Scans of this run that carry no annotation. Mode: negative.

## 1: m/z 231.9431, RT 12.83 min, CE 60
117.918:2 116.920:3 61.987:100

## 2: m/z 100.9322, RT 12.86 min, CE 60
100.960:12 100.932:9 100.925:9 99.924:100

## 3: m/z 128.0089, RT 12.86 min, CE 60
99.924:100 79.016:27 64.981:25

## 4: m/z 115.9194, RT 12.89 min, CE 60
115.919:11 100.925:8 99.924:100

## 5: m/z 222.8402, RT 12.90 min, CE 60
136.899:4 124.871:4 100.925:7 99.924:100 61.987:4 51.020:3

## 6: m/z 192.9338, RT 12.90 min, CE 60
162.800:16 109.932:25 99.924:75 79.017:12 65.997:100

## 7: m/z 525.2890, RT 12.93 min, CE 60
506.818:8 454.520:8 180.955:7 149.060:45 99.955:7 79.956:100 63.981:6 61.987:8 58.001:6

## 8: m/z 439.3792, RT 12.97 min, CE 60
400.783:70 372.332:88 211.092:77 87.044:100 55.035:55

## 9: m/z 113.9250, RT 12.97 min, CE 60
113.925:22 97.930:100

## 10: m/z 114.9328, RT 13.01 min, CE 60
99.924:100 97.930:4

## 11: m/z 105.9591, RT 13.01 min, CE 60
105.959:100 88.005:7 87.989:6 65.013:38 64.018:11

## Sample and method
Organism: Rattus norvegicus
Instrument: Thermo Q Exactive Orbitrap
Preparation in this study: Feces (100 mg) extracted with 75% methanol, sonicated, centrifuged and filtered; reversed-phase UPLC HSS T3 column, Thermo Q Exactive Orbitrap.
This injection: time: 2 weeks; treatment: normal saline (CCl4 model control); health: CCl4-induced liver fibrosis; material: feces; concentration: 0.90%
Data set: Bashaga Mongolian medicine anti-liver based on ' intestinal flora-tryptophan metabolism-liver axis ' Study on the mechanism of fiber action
